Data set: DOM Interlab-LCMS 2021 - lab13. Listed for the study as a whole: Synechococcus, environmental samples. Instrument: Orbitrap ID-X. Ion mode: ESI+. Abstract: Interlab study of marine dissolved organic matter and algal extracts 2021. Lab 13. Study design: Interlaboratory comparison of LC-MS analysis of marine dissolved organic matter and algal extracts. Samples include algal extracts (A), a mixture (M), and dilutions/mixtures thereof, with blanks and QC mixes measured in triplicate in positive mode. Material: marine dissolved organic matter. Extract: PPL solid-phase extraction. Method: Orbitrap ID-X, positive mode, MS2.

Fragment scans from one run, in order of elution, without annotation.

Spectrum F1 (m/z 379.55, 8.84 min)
mz,intensity
363.54,100
250.33,92
345.51,83
232.31,82
379.55,77
301.44,59
241.36,50
287.41,50
347.49,48
379.51,46
329.46,42
273.42,40
259.39,40
361.52,39
213.34,37
363.50,37

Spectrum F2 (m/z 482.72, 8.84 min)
mz,intensity
447.65,100
465.67,100
433.62,87
433.58,75
465.64,69
415.59,68
447.61,64
387.56,56
447.68,49
405.56,46
405.59,44
369.54,44
429.62,43
173.54,43
387.53,38
373.50,38
415.55,37
373.53,37
482.72,33
466.68,33
465.71,29
429.65,28

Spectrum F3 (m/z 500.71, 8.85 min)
mz,intensity
435.60,100
453.62,93
467.66,69
467.69,62
407.57,57
421.57,53
173.55,53
403.54,52
375.52,49
435.63,44
454.63,40
393.54,40
389.54,37
329.46,37
347.49,37
407.54,37
453.59,37
453.66,36
417.57,36
485.69,35
468.66,27
486.69,24

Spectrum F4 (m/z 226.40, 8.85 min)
mz,intensity
226.40,100
208.38,49
180.35,23
118.10,8
110.21,7
138.23,6
95.18,5
198.38,5
83.17,4
55.11,4
69.14,3
81.15,3
165.29,3
162.13,3
117.09,3
93.16,3
137.22,2
107.19,2
83.13,2
100.07,2
144.10,2
140.13,1
141.14,1
85.04,1

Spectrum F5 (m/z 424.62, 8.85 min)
mz,intensity
407.57,100
375.52,78
389.55,74
407.61,50
389.58,48
329.46,44
424.62,43
361.52,41
347.49,40
287.41,35
315.43,34
393.54,33
357.49,31
375.55,28
301.44,27
333.46,25
424.66,24
424.71,21

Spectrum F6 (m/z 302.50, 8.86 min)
mz,intensity
207.34,100
253.39,60
189.31,48
235.37,34
147.26,28
285.45,25
171.29,24
217.34,22
137.20,14
81.15,9
267.42,8
197.39,7
109.21,7
95.18,7
107.19,7
145.25,7

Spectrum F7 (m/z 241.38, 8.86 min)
mz,intensity
111.15,100
181.30,99
163.27,91
153.28,90
191.30,70
99.14,51
141.23,47
135.25,46
227.35,45
93.16,44
83.13,44
111.19,40
209.32,39
121.22,38
123.20,37
107.19,36
55.07,21
160.13,7
132.10,7

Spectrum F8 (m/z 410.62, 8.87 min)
mz,intensity
393.58,100
375.55,90
393.54,88
361.49,69
361.52,62
315.47,54
333.50,49
333.46,48
375.52,47
343.49,44
315.43,43
347.49,37
410.62,37
301.41,36
347.53,35
379.51,34

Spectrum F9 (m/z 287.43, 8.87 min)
mz,intensity
185.30,100
153.24,56
209.32,40
125.22,39
149.24,37
107.19,36
287.45,34
103.14,34
177.27,32
139.21,32
135.21,28
109.21,28
250.36,26
195.30,25
115.19,24
287.41,22
255.38,21
194.24,20
224.23,8
195.25,8

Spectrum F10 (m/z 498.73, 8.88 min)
mz,intensity
449.63,100
463.66,97
431.60,72
481.68,67
403.57,62
463.69,59
449.59,44
371.52,40
431.63,39
173.54,39
445.63,37
464.66,36
445.66,35
435.60,35
450.63,34
417.57,33
389.55,31
413.57,31
421.60,31
435.63,31
385.55,31
482.69,30
481.72,28
498.73,26
449.66,21
481.78,17

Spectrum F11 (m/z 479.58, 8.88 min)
mz,intensity
479.59,100
479.66,60
445.63,29
463.66,26
479.63,25
447.61,21
143.23,21
117.19,20
93.16,19
479.70,19
105.17,18
431.60,18
79.13,16
385.55,16
133.23,16
403.57,15
413.57,15
119.20,14
91.14,14
131.22,14
445.66,13
461.67,11
463.69,11
462.67,8

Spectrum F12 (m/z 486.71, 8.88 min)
mz,intensity
439.59,100
421.60,86
453.66,76
421.57,67
453.63,66
439.63,65
379.51,58
393.54,54
389.54,49
361.49,47
361.52,45
403.57,43
273.38,40
407.57,40
301.41,37
347.46,35
407.54,35
471.66,35
471.70,29
454.67,25

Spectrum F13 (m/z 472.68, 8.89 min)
mz,intensity
247.33,100
197.29,73
171.25,65
211.32,52
419.58,51
107.16,44
437.61,35
423.58,29
265.36,29
365.54,23
401.55,23
155.22,20
221.32,20
377.53,20
405.56,20
455.64,20
241.30,20

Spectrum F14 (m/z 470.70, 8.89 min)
mz,intensity
435.63,100
421.57,80
421.60,78
403.57,63
435.60,62
453.63,55
453.66,51
403.54,48
361.49,43
375.55,41
375.52,39
389.51,36
393.54,36
357.52,35
417.60,34
407.57,34
173.54,33
435.67,27
470.76,23
470.71,21
454.67,18

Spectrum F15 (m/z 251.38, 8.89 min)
mz,intensity
177.27,100
191.30,92
219.32,89
251.38,47
149.24,44
107.16,36
135.18,35
209.32,34
173.27,31
111.15,31
223.35,28
201.29,24
81.15,23
131.22,22
95.14,21
145.25,19
167.24,17
55.07,10
115.15,7

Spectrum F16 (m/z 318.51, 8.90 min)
mz,intensity
251.38,100
191.30,30
209.32,26
219.32,25
177.27,24
237.35,15
283.43,13
195.29,12
163.27,9
252.38,8
173.27,8
269.40,8
205.33,5
223.35,5
95.14,4
167.24,4
135.18,2
115.15,2

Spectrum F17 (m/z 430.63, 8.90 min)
mz,intensity
381.53,100
395.56,87
335.48,72
363.50,65
353.51,59
303.42,58
413.59,57
349.47,54
321.45,50
367.54,38
381.50,36
395.60,36
317.45,35
261.37,35
275.40,34
331.45,33
430.72,20

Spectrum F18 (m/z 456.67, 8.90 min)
mz,intensity
409.56,100
391.56,57
423.59,56
441.61,56
391.53,54
409.59,52
423.62,49
363.50,40
331.45,38
441.65,33
381.53,33
349.47,32
377.50,32
303.42,31
363.54,28
345.48,28

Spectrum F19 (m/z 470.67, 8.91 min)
mz,intensity
435.63,100
421.57,76
421.60,75
453.66,70
453.62,62
435.60,61
403.58,61
403.54,48
375.55,46
375.52,41
393.54,39
417.60,39
407.57,36
361.49,34
357.52,32
343.49,32
361.52,31
470.67,19
435.67,18
470.70,14

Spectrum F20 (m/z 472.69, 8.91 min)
mz,intensity
247.33,100
171.25,71
197.29,68
419.58,56
211.32,49
107.16,48
437.61,44
423.58,37
405.56,33
377.53,27
455.64,27
265.36,27
221.32,25
401.55,24
173.27,24
365.54,23
241.30,19
455.68,10

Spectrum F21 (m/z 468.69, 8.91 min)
mz,intensity
419.59,100
451.64,92
433.62,81
373.53,64
401.56,63
391.56,55
433.65,54
468.69,50
451.68,41
359.51,41
419.55,39
451.61,38
341.48,38
405.59,38
355.51,37
415.59,32
387.56,32
377.53,31
387.53,30
468.65,18
468.73,17

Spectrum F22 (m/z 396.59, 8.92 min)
mz,intensity
379.55,100
361.52,82
347.49,70
301.44,60
319.47,50
396.68,48
396.60,44
329.46,43
333.50,41
259.39,38
287.41,38
379.51,38
365.52,35
378.65,32
273.42,29
361.56,28
305.44,27
241.36,27

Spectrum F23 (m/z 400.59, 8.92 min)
mz,intensity
351.49,100
365.52,72
383.55,68
305.44,56
323.47,54
333.46,54
273.38,53
291.41,52
337.50,39
319.43,38
231.33,37
245.36,36
277.42,29
365.56,27
319.47,27
277.38,26
400.74,13

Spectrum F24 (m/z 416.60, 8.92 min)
mz,intensity
367.50,100
381.53,59
339.48,59
321.45,58
307.42,50
289.39,50
335.44,48
381.57,48
349.51,46
349.47,44
367.54,35
399.56,33
261.37,33
289.43,33
275.36,30
247.34,29
416.69,29

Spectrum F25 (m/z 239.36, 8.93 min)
mz,intensity
105.14,100
59.11,82
163.24,68
198.28,64
239.40,23
179.28,17
239.36,15
221.37,15
109.17,14
57.09,14
207.31,13
133.23,11
163.27,11
95.14,10
161.26,9
95.18,8
81.15,8
123.17,7
91.12,6
109.14,4

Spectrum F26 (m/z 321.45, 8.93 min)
mz,intensity
217.26,100
289.39,49
321.45,20
321.49,9
321.62,6
218.27,6
303.46,5
290.40,4
261.37,3
229.35,3
261.41,3
201.29,3
243.38,3
289.43,3
173.27,3
173.54,3
215.32,3
243.34,2
189.24,2

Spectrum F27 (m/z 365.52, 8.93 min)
mz,intensity
349.51,100
365.52,87
331.48,74
333.46,51
227.33,49
245.36,49
305.44,49
287.41,47
365.56,46
273.38,45
347.53,45
259.39,44
287.45,42
120.20,42
217.34,42
271.40,40

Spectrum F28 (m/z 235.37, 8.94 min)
mz,intensity
235.37,100
149.21,82
217.34,51
175.29,39
189.31,30
207.34,25
151.23,22
133.23,18
119.20,17
157.26,15
175.25,15
147.23,15
121.18,15
123.20,15
147.26,15
161.26,13
55.07,7

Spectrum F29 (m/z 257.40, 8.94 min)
mz,intensity
201.28,100
257.40,84
200.27,61
93.12,10
165.25,6
119.20,6
257.37,5
83.14,5
173.54,4
137.23,3
84.15,3
107.19,3
197.31,3
109.17,3
179.28,3
125.21,3
81.15,3
94.12,2
118.14,2

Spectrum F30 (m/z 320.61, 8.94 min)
mz,intensity
217.26,100
289.39,50
320.61,14
91.14,6
303.46,5
243.38,3
201.29,3
261.37,3
261.41,3
228.46,3
243.34,2
289.43,2
229.35,2
215.32,2
257.41,2
187.30,2
275.44,2

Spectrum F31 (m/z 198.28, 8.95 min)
mz,intensity
198.28,100
83.14,15
91.12,15
108.16,10
56.11,5
125.21,5
156.21,5
74.08,4
116.14,3
150.23,3
68.09,2
114.15,1
81.13,1
170.22,1
156.19,1
58.12,1
116.08,1
87.11,1
198.26,1
158.21,1
198.25,1
75.01,1

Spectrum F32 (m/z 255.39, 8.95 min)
mz,intensity
199.28,100
255.40,88
198.28,65
91.12,9
200.27,8
83.14,6
108.16,4
125.21,3
92.13,2
84.15,2

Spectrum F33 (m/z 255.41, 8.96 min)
mz,intensity
199.28,100
255.40,98
198.28,66
200.27,13
91.12,9
83.14,6
108.16,4
125.21,3
84.15,3
109.17,2
116.14,2
92.13,2

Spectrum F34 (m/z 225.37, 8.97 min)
mz,intensity
95.14,100
193.31,28
147.26,16
133.23,14
97.16,14
109.17,12
151.26,12
105.17,11
81.15,11
225.37,11
93.16,11
175.29,10
91.14,9
135.21,9
173.54,8
119.20,8
118.10,4
141.14,3
162.13,3
140.13,2
117.09,2

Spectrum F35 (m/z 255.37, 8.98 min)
mz,intensity
199.28,100
255.40,88
198.28,69
91.12,10
200.27,5
83.14,5
84.15,3
125.21,3
108.16,3

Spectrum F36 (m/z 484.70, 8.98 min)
mz,intensity
435.60,100
449.63,94
467.65,90
449.66,87
389.54,69
417.60,68
417.57,63
467.69,49
407.57,48
435.63,48
357.49,43
431.63,42
403.54,38
375.52,35
329.46,34
371.52,33
436.60,33
403.57,33
421.60,32
484.70,29
468.66,29

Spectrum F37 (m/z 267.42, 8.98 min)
mz,intensity
207.34,100
235.37,93
267.42,86
217.34,54
97.16,30
193.31,28
189.31,26
135.25,25
93.16,22
95.14,20
151.26,20
123.20,19
133.23,17
249.40,15
151.23,15
95.18,14
101.12,5
55.07,4
115.15,4

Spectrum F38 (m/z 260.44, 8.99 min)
mz,intensity
211.34,100
193.31,55
95.14,47
225.37,31
147.26,17
179.32,16
165.29,14
260.52,14
99.14,13
207.34,12
175.29,11
242.49,10
243.40,10
260.42,10
245.38,9
133.23,8
101.12,4
55.07,4

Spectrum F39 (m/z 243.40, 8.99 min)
mz,intensity
211.34,100
95.14,94
193.31,72
147.26,42
99.14,29
107.19,24
165.29,24
179.32,22
105.17,19
133.23,17
81.15,17
161.29,15
225.37,14
207.34,14
91.14,14
151.26,13
55.07,3
101.12,3

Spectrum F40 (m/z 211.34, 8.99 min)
mz,intensity
95.14,100
211.34,42
151.26,36
179.28,32
137.23,27
133.23,26
193.31,24
81.15,21
97.16,20
105.17,19
91.14,18
81.11,16
93.16,16
119.20,16
109.17,14
57.09,14
147.26,14
55.07,9
69.10,6
101.12,6
85.11,3
115.09,2

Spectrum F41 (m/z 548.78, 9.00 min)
mz,intensity
173.54,100
531.75,84
513.72,75
548.79,57
499.69,53
513.76,43
495.73,38
531.79,37
531.71,36
548.76,34
121.18,32
177.27,30
421.57,30
532.75,28
245.36,27
471.67,27
485.70,27
499.73,27
155.22,27
265.37,27
179.25,27
131.22,27
517.72,27
137.20,26
125.18,26
149.24,26
548.83,26
193.28,26

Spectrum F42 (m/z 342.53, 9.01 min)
mz,intensity
293.43,100
275.40,54
325.49,40
247.38,29
163.24,28
105.17,27
215.32,23
233.35,23
187.30,22
205.33,20
307.46,20
265.41,15
191.26,15
165.25,15
261.37,15
151.22,15

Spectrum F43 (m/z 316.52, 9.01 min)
mz,intensity
249.40,100
207.34,29
281.45,17
267.42,13
111.15,12
95.14,12
221.37,11
149.24,9
250.40,8
189.31,8
131.22,6
147.26,5
263.43,5
99.14,5
203.34,4
107.19,3

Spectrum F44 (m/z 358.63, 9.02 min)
mz,intensity
358.63,100
309.44,22
291.45,21
341.50,17
69.14,15
273.42,14
263.42,13
249.36,13
281.42,13
263.39,12
245.40,12
323.47,12
290.48,11
323.51,10
291.41,10
203.31,10

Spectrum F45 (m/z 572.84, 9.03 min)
mz,intensity
173.54,100
539.75,53
525.72,51
447.61,45
557.79,40
556.89,39
507.69,37
181.27,33
429.58,30
163.24,30
525.68,29
526.72,28
387.53,28
111.15,28
113.17,27
415.55,27
193.28,27
540.76,26
447.57,26
183.28,25
433.58,25
109.17,25
247.34,24
121.22,23
493.66,23
507.65,21
489.66,21
557.75,20

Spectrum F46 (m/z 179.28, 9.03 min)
mz,intensity
151.26,100
179.28,91
133.23,61
137.23,37
105.17,37
81.15,31
119.20,31
91.14,29
179.32,24
123.24,21
161.26,20
109.21,19
95.18,19
109.17,18
67.12,18
115.09,17
107.19,16
69.10,15
55.99,13
146.85,9
146.85,7
97.06,7
146.84,6
142.92,6
55.07,6
99.05,6
146.86,5

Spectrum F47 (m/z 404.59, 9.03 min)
mz,intensity
323.43,100
355.49,99
387.56,77
404.61,77
263.35,74
235.33,69
245.32,64
291.37,61
295.41,60
337.46,57
327.47,55
231.29,54
175.25,53
404.72,52
159.24,48
404.57,48
277.38,47
305.40,47

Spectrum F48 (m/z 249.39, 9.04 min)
mz,intensity
249.40,100
207.34,90
95.14,55
111.15,55
189.28,51
249.36,38
189.31,38
231.37,30
161.26,26
147.26,26
131.22,24
149.24,24
119.20,22
137.20,22
135.18,21
203.34,21
107.19,20
85.04,14
144.14,7
69.10,7
189.24,7

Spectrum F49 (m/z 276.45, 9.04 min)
mz,intensity
195.29,100
111.15,82
149.24,81
227.35,78
121.22,17
177.27,17
181.30,17
131.22,12
107.19,9
259.41,6
143.21,4
115.19,3
161.24,3
167.27,3
67.12,3
196.30,3

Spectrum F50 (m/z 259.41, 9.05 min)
mz,intensity
111.15,100
149.24,100
195.29,74
121.22,29
177.27,18
131.22,18
107.19,17
181.30,14
227.35,13
93.16,8
67.12,7
79.13,5
143.21,4
115.19,4
167.27,3
259.39,3

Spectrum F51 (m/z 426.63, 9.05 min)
mz,intensity
379.55,100
393.58,98
379.51,83
411.61,72
361.52,70
333.50,56
411.57,56
393.54,54
301.44,53
351.49,51
333.46,47
319.43,41
315.47,41
375.55,38
319.47,35
361.49,34
